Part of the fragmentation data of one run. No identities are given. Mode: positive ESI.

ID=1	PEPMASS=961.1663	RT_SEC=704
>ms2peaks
101.096,9
117.090,33
175.131,42
186.124,14
197.114,9
215.126,9
233.171,24
244.164,30
273.185,12
302.206,12
302.707,9
360.250,18
389.249,9
447.301,13
505.336,12
563.375,9
564.383,9
621.417,21
679.458,22
737.513,19
738.489,10
795.553,11
957.676,9
958.189,44
958.682,48
959.196,31
959.662,42
961.164,100

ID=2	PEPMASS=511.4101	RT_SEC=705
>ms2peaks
91.056,5
121.100,6
181.158,5
187.146,6
197.081,6
209.189,5
227.140,100
228.145,10
228.173,6
240.266,22
241.271,7
268.302,11
365.132,4
397.342,5
422.403,4
422.471,55
423.472,4
427.216,6
497.400,5
511.407,58

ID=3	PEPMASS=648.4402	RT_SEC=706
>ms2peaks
115.079,17
117.089,31
175.131,22
233.173,24
291.219,17
329.189,12
331.211,14
337.106,100
351.222,13
371.235,17
389.246,19
390.253,18
437.279,14
438.281,16
445.269,12
447.296,29
467.302,14
503.317,11
505.332,25
525.353,13
612.414,11
621.416,34
622.420,11
645.456,24
645.495,27
646.448,23
646.512,20
648.439,79

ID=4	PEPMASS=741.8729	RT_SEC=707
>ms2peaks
115.074,23
117.089,50
157.122,78
175.131,100
186.123,56
197.119,19
215.147,20
233.174,96
244.165,19
273.186,24
325.214,28
349.259,28
380.249,19
389.250,34
407.297,34
446.282,23
447.288,36
467.803,19
496.328,20
505.339,48
563.375,41
564.379,25
621.415,33
676.579,25
679.453,40
737.498,68
738.522,22
739.589,54

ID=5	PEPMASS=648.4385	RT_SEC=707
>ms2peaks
117.091,17
157.122,17
175.133,35
186.123,17
233.173,38
291.217,16
302.201,15
313.195,16
331.207,13
337.102,94
351.212,12
387.234,16
389.250,53
390.256,13
409.764,14
438.287,30
447.291,58
503.314,14
505.330,50
506.334,16
525.343,19
563.374,44
621.412,19
622.422,13
645.443,14
645.501,33
646.512,25
648.440,100

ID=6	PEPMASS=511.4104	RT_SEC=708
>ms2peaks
121.099,4
227.139,100
228.143,12
240.270,9
422.467,10
511.411,37

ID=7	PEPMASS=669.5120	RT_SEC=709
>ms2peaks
109.063,9
109.102,12
143.103,8
145.100,14
153.092,8
193.162,8
235.125,13
263.121,10
281.140,11
319.215,10
325.187,9
333.203,16
345.241,11
365.132,12
366.128,9
366.294,8
385.231,100
386.233,25
387.247,39
487.332,9
599.459,10
640.917,8
648.442,8
648.771,10
666.555,29
667.509,27
667.556,33
669.521,76

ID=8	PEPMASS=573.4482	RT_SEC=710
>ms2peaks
227.200,100
228.211,5
233.115,20
261.144,5
271.272,5
275.161,5
287.152,4
291.194,25
337.116,6
444.348,4
571.433,6
573.445,24

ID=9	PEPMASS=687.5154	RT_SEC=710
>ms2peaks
111.119,9
149.130,9
151.070,10
178.132,7
217.115,7
217.155,7
267.163,7
271.248,7
283.271,9
289.281,7
309.273,16
317.171,9
339.323,8
345.202,9
375.245,9
401.229,100
402.230,34
403.196,8
403.243,57
404.244,26
407.302,7
501.397,7
684.495,13
684.562,11
685.368,7
685.503,79
685.560,15
687.518,37

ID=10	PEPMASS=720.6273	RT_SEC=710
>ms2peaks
99.047,6
127.139,7
133.089,6
135.116,6
144.073,5
149.125,6
151.114,8
225.117,5
227.198,13
283.259,100
284.264,14
300.725,6
307.264,26
308.264,6
309.268,7
379.265,7
405.252,7
417.030,5
442.296,6
447.300,7
505.337,5
525.350,5
554.381,6
705.498,9
717.516,32
718.518,13
718.585,8
720.627,7

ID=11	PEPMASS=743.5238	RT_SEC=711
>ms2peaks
108.084,22
115.072,19
117.091,46
157.120,38
159.137,19
175.133,50
186.124,27
215.144,38
233.174,100
234.178,20
244.164,37
291.217,40
309.278,36
342.915,18
389.252,37
409.267,36
447.297,37
448.292,22
467.312,25
467.815,23
505.336,35
563.372,29
564.376,19
621.418,42
676.584,26
679.474,35
737.499,45
741.576,49

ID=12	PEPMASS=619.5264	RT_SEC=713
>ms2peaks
93.069,5
99.042,5
108.091,4
109.105,4
151.076,5
201.117,4
201.162,5
209.115,4
210.108,6
227.201,40
228.196,12
233.195,5
239.096,4
239.146,4
269.238,4
281.242,4
305.170,37
306.166,4
307.178,4
309.281,6
310.285,7
311.293,8
312.302,7
525.335,4
617.467,18
617.536,4
617.580,4
619.523,100

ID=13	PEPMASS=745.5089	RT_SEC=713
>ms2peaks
115.076,32
117.090,26
157.122,31
175.132,69
186.123,27
215.148,21
233.178,41
267.176,26
291.219,31
293.195,18
309.278,83
337.104,24
389.245,19
409.265,28
447.288,72
496.826,19
505.346,23
525.351,24
563.376,34
621.408,20
676.587,25
677.596,20
679.454,37
680.470,31
737.501,43
738.498,25
743.581,58
745.509,100

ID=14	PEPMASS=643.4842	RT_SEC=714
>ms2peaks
97.064,16
115.077,33
117.090,77
157.121,49
175.132,100
186.124,42
215.144,22
233.175,100
234.173,17
244.162,22
291.215,35
313.198,23
329.201,20
380.242,17
389.250,66
447.289,84
448.292,23
467.312,26
487.318,16
505.332,71
525.348,21
563.376,80
564.376,22
621.415,88
622.420,19
641.468,18
641.528,39
643.489,32

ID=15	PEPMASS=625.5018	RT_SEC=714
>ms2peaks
99.052,5
111.081,7
123.077,6
135.076,5
153.091,6
153.125,6
172.118,5
195.104,13
211.089,5
216.179,6
226.165,6
259.061,6
278.251,5
279.196,6
283.161,6
285.226,8
317.170,13
325.198,7
343.212,16
347.354,7
355.069,6
371.259,10
409.270,5
471.378,39
472.386,12
513.395,7
623.481,7
625.497,100

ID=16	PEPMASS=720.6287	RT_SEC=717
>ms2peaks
142.088,6
148.117,6
161.131,6
175.127,6
184.072,8
199.133,9
206.136,9
219.229,7
253.254,6
283.263,100
284.266,11
285.269,7
292.118,6
293.170,7
307.258,18
308.265,13
309.275,10
325.272,8
327.072,8
341.196,6
363.214,6
465.363,7
579.350,8
705.500,9
706.507,12
717.539,17
717.585,9
718.564,10

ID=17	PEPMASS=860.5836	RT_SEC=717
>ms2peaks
99.049,6
117.092,7
174.134,5
217.192,5
221.155,6
259.165,5
273.141,6
278.252,7
279.257,6
293.221,5
432.344,5
476.389,5
579.404,5
601.462,7
617.478,5
662.615,5
680.601,6
681.625,5
717.531,4
792.481,5
792.595,100
793.599,36
794.616,15
795.588,7
857.609,5
857.663,7
858.617,10
858.739,7

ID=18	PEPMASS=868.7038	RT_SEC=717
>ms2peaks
111.079,7
124.089,9
133.087,8
149.135,7
173.129,8
195.138,7
208.152,8
209.154,9
255.230,100
256.238,19
283.262,18
297.289,16
301.193,7
361.294,7
385.173,8
523.411,8
545.389,8
558.493,8
599.476,7
611.461,12
711.514,9
803.223,7
821.584,8
864.659,9
865.608,9
865.680,23
866.672,72
868.715,35

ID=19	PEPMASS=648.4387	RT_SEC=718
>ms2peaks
117.091,28
157.121,17
175.132,29
186.123,39
215.145,13
233.172,27
244.167,16
273.186,13
291.213,16
331.204,23
337.104,38
351.225,11
371.239,14
380.245,19
389.246,37
409.266,18
438.287,21
445.277,12
447.291,37
467.309,25
496.326,18
505.332,33
506.337,12
563.378,26
564.376,12
621.416,33
622.421,13
648.439,100

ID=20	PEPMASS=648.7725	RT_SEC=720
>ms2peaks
117.091,32
157.103,28
175.132,42
186.121,31
215.143,23
233.174,46
244.162,24
273.185,20
313.197,22
331.212,22
337.103,98
371.238,22
380.248,23
380.745,20
389.250,76
409.267,40
409.770,24
429.280,24
438.284,39
438.785,25
447.292,92
448.294,22
467.309,37
496.332,30
505.333,54
563.375,54
621.418,44
648.774,100

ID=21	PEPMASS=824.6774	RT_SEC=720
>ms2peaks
133.078,5
173.019,5
184.097,5
187.148,5
209.129,5
255.231,100
256.233,16
261.179,5
284.264,5
298.283,6
299.254,5
313.210,5
380.248,5
409.759,5
467.301,5
525.344,8
554.872,5
566.436,4
691.489,5
737.501,5
779.585,6
796.525,6
821.651,10
822.230,9
822.590,14
822.664,12
822.900,14
824.686,23

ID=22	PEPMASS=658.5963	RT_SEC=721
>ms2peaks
309.276,100
310.282,16
311.293,13
312.294,5
373.233,9
383.307,4

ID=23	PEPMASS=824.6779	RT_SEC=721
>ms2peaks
89.058,12
95.087,7
133.083,6
135.101,7
171.111,7
187.129,6
209.131,6
227.135,6
255.231,100
256.239,12
259.202,7
283.263,8
315.280,8
382.320,6
397.245,6
467.801,7
468.818,6
496.329,6
525.465,6
583.905,6
739.508,6
821.662,14
822.234,11
822.557,26
822.612,11
822.669,15
822.914,12
824.683,20

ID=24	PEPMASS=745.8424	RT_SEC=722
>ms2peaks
99.077,31
117.090,46
157.120,55
175.135,45
233.172,94
291.212,28
309.275,100
310.278,31
337.101,37
351.230,33
389.253,58
409.264,61
409.762,28
438.282,79
447.295,47
448.289,50
467.308,55
467.807,30
505.330,68
554.377,44
563.369,57
583.889,50
621.414,57
622.417,30
679.458,50
737.505,75
738.501,33
743.546,49

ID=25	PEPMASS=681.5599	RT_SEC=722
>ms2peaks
151.115,11
162.142,6
227.195,9
283.261,34
284.268,11
307.212,5
327.225,7
337.104,59
338.117,6
339.110,6
365.135,100
366.136,33
366.194,6
371.262,6
379.253,6
383.315,5
395.256,13
397.293,8
399.277,6
401.225,11
409.327,6
578.519,10
614.530,7
645.451,5
664.620,10
678.601,7
679.540,51
681.559,99

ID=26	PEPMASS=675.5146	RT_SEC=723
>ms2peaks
96.088,5
109.099,8
217.149,7
238.178,5
281.236,8
283.215,6
283.264,94
284.268,31
307.262,8
325.270,20
337.105,37
359.214,8
361.232,15
365.136,64
366.144,5
389.232,13
393.288,6
395.261,8
451.264,5
467.814,5
563.387,16
564.400,9
629.481,6
671.525,6
672.473,6
673.505,32
673.570,5
675.517,100

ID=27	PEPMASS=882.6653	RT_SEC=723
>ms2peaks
85.100,11
116.090,8
133.101,14
145.101,10
161.128,9
255.227,18
289.155,10
297.275,8
309.260,8
311.297,16
328.742,8
344.234,8
371.196,9
429.787,9
593.506,8
597.415,8
612.409,11
629.461,10
739.596,10
861.933,9
879.516,9
879.667,10
879.738,9
880.259,8
880.622,18
880.669,26
880.936,12
882.668,100

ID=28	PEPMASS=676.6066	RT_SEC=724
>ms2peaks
93.071,6
101.059,4
121.107,4
147.111,5
159.119,5
195.124,8
207.127,6
226.952,6
227.200,11
233.115,6
233.152,4
283.263,79
284.266,22
307.265,6
309.275,5
325.292,6
337.102,30
359.213,8
361.235,10
365.132,100
366.140,16
389.225,8
395.252,15
451.254,6
563.396,8
673.534,9
674.502,7
674.542,8

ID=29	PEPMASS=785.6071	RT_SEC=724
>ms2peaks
117.093,9
149.057,7
175.132,15
185.071,7
197.111,7
230.152,9
255.233,10
256.233,19
283.257,11
284.255,7
289.160,7
291.196,7
305.171,7
325.687,9
432.249,8
455.303,8
498.366,7
598.360,7
622.401,8
642.434,8
723.591,9
781.530,7
781.633,8
782.637,12
783.507,17
783.637,40
783.860,9
785.604,100

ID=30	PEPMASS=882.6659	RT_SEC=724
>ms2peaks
99.082,11
109.109,8
135.118,10
155.104,9
217.125,7
225.175,8
239.156,13
241.197,7
293.686,8
359.219,8
365.137,7
411.140,7
430.297,8
438.775,11
583.389,12
651.468,8
657.431,7
668.483,8
737.536,7
749.595,7
864.810,8
879.658,27
879.954,8
880.281,17
880.656,12
880.725,12
880.942,7
882.666,100

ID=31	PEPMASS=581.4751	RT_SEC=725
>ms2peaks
95.089,8
109.101,7
147.076,6
147.116,7
187.152,9
205.130,8
226.960,5
227.205,7
233.223,7
240.283,7
252.285,7
254.275,10
261.219,7
262.259,11
280.266,6
301.179,6
301.296,7
333.950,5
433.364,6
523.230,8
544.503,6
579.483,15
579.522,13
581.473,100

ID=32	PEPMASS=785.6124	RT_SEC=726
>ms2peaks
97.070,8
123.075,9
151.149,8
159.117,12
171.100,9
225.143,8
236.163,9
255.228,20
256.232,8
258.243,10
300.252,8
415.215,8
438.290,8
487.318,11
487.848,10
491.389,9
496.828,10
531.366,8
640.926,11
661.530,8
737.489,10
781.599,14
781.649,10
782.620,19
783.534,22
783.582,36
783.627,35
785.610,100

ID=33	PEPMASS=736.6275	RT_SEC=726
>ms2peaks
115.074,15
117.090,21
149.134,8
158.963,6
175.136,20
176.134,10
177.109,6
209.122,6
233.176,12
234.177,8
249.165,6
255.232,100
283.260,24
291.218,11
297.282,7
309.226,15
331.207,7
409.774,6
427.789,6
431.290,6
453.294,19
602.518,6
621.421,15
621.522,6
706.331,7
733.548,22
733.599,8
734.565,12

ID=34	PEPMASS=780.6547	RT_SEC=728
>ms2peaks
117.089,6
133.087,9
175.136,7
177.163,6
190.125,6
233.178,11
244.164,8
255.231,53
256.230,8
264.245,6
272.263,7
283.266,6
284.260,6
285.188,6
291.719,6
302.204,6
302.700,7
337.095,6
367.262,8
407.300,8
447.289,8
776.574,9
777.546,10
777.613,15
777.690,7
778.626,6
778.673,14
780.653,100

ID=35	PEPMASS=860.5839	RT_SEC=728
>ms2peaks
117.090,6
125.098,6
143.135,6
165.054,6
189.163,6
215.179,6
329.210,9
344.223,6
372.306,5
405.345,6
407.224,6
425.381,6
429.353,6
447.291,7
455.305,5
467.333,5
524.848,6
525.347,8
545.365,8
549.414,7
665.602,5
680.616,8
792.594,100
793.515,11
793.596,42
794.613,17
857.660,11
858.651,8

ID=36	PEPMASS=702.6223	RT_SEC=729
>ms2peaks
91.066,9
111.082,8
141.090,9
163.075,8
193.081,8
209.145,13
214.164,9
217.139,6
237.120,7
283.070,6
283.186,12
286.078,7
292.255,8
293.174,6
309.279,100
310.282,31
311.292,60
319.190,8
337.273,7
361.241,10
365.144,18
387.251,10
388.249,8
632.494,8
648.425,9
699.485,12
699.555,23
700.551,27

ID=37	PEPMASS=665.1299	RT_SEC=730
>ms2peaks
117.093,7
215.143,5
331.214,5
365.131,8
380.248,6
505.336,5
511.404,6
621.410,8
662.511,5
663.440,6
663.552,100

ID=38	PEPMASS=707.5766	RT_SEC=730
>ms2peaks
95.085,9
121.096,12
133.083,12
157.124,9
159.119,13
184.074,8
205.153,8
208.219,8
227.169,9
257.098,13
267.144,9
301.295,9
311.291,51
312.299,14
365.133,100
366.139,21
379.262,9
397.387,14
399.279,12
409.335,10
453.290,9
455.316,11
481.365,9
704.555,11
705.473,10
705.534,11
705.574,13
707.574,88

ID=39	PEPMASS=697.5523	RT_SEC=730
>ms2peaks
115.075,10
119.082,7
123.112,10
153.116,9
245.133,8
261.107,11
267.157,8
282.276,11
306.238,8
311.229,10
343.219,9
353.349,8
383.374,10
385.226,9
389.236,11
411.259,8
412.288,8
415.276,10
445.404,10
524.338,9
541.883,8
555.383,7
558.497,9
653.429,9
694.581,9
695.492,10
695.568,23
697.549,100

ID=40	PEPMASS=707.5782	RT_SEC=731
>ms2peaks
218.154,5
233.222,5
271.272,5
309.280,13
311.291,24
312.293,10
365.133,100
366.138,18
367.138,6
397.274,7
397.381,6
409.322,5
453.290,5
578.428,4
704.497,6
704.560,7
704.600,6
705.488,5
705.537,8
705.610,4
707.581,28

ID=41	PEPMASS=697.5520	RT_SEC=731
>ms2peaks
145.097,7
147.119,8
149.095,7
177.120,9
190.097,7
205.164,8
209.129,10
227.162,8
243.074,7
283.265,10
289.176,9
300.260,7
329.205,16
342.980,8
359.190,8
383.218,8
411.246,21
413.263,13
417.284,7
459.405,11
632.470,8
633.503,7
677.455,13
694.582,9
695.527,25
695.576,30
696.008,8
697.552,100

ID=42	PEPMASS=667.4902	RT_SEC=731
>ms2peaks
117.091,15
147.115,8
227.137,9
263.128,8
365.135,31
379.740,8
380.236,14
385.234,9
389.256,16
408.265,12
409.268,13
437.277,10
438.791,12
445.275,9
447.292,23
467.310,12
495.818,9
496.315,10
505.328,15
511.412,18
512.422,10
563.382,10
621.424,13
622.409,8
663.520,8
663.560,14
664.554,81
665.561,100

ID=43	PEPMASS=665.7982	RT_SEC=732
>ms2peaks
115.076,8
117.089,14
175.129,7
186.125,4
215.144,8
233.173,10
325.197,7
331.211,8
365.130,9
380.242,5
389.251,6
390.248,6
496.328,6
503.320,11
505.336,6
506.336,5
511.406,5
545.361,5
564.379,5
619.399,6
621.419,9
622.417,4
662.539,6
663.552,100

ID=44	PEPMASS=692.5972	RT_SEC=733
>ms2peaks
125.061,8
133.084,12
136.075,9
137.131,7
159.132,11
163.172,9
165.094,7
213.163,9
233.167,12
255.230,100
257.236,12
263.240,8
283.260,26
297.274,11
307.212,9
377.242,8
396.340,9
409.269,11
465.389,7
561.351,10
575.399,8
648.095,8
667.793,13
668.132,8
668.447,12
689.523,28
690.550,14
690.601,9

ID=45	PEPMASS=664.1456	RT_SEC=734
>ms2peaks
87.042,32
117.090,47
157.123,39
175.132,100
215.162,32
233.172,97
255.157,23
291.213,53
310.278,25
311.290,70
312.296,35
349.258,35
365.137,32
380.753,28
389.252,50
409.767,27
447.289,53
467.310,27
467.801,35
503.323,23
505.335,46
506.336,31
525.360,41
563.370,50
619.402,49
621.409,29
661.534,75
662.540,45

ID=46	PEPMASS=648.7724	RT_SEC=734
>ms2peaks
117.087,5
175.132,5
186.125,5
255.232,11
283.260,9
293.183,7
331.209,8
337.102,100
338.109,15
380.241,5
389.249,9
409.255,5
438.288,6
438.785,7
447.288,9
448.294,5
467.305,5
467.809,4
505.336,7
525.851,4
563.372,15
564.379,7
603.391,4
621.417,10
645.484,5
646.495,7
646.545,4
648.776,30

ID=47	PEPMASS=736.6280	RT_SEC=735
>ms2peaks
117.094,4
133.086,5
161.094,5
175.126,5
177.109,4
233.177,6
255.229,100
256.236,4
283.264,6
284.264,10
297.282,5
299.257,6
447.288,5
452.286,4
453.298,5
505.331,5
602.509,6
603.509,5
621.410,4
733.600,6
734.585,5

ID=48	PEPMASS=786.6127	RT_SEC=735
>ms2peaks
85.099,9
115.069,7
133.101,11
149.058,8
149.086,7
157.119,7
184.068,11
189.175,7
217.162,6
227.950,6
253.164,9
257.234,10
301.261,7
307.256,12
321.244,7
325.207,7
363.248,9
403.254,6
445.332,7
613.472,7
622.501,7
691.000,7
715.550,9
783.625,38
783.862,17
784.218,7
784.604,12
786.608,100

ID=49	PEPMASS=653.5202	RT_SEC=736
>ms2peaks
87.045,6
111.085,4
117.093,5
145.103,6
183.141,6
229.158,6
337.061,7
337.105,100
338.103,14
343.190,5
343.224,9
369.241,15
370.246,9
373.228,7
634.572,4
650.552,6
651.545,10
653.519,33

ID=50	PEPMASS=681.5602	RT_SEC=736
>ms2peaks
106.070,4
207.140,7
225.147,4
233.082,4
272.112,4
283.265,7
285.268,4
327.183,4
337.102,43
338.102,6
341.250,9
343.249,4
345.199,4
365.135,100
366.139,21
371.220,5
383.317,5
384.320,6
397.268,13
397.312,5
525.350,4
565.404,5
657.794,4
678.573,6
679.456,4
679.541,22
681.558,84

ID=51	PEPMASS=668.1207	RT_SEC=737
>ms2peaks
115.073,19
117.091,49
233.173,34
281.140,40
325.197,23
331.207,27
351.221,19
365.136,31
389.249,39
390.255,22
409.261,25
438.284,23
447.288,58
448.294,31
467.302,21
496.336,24
503.317,20
505.330,52
506.337,24
525.347,30
554.366,19
563.374,18
602.528,19
621.410,28
664.561,57
665.560,100
666.549,25
668.120,71

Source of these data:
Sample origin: Homo sapiens
Instrument: maXis
Study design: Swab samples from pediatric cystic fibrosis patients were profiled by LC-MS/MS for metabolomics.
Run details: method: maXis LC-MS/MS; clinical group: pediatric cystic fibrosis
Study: Pediatric CF samples
Keywords: Cystic fibrosis, pediatric
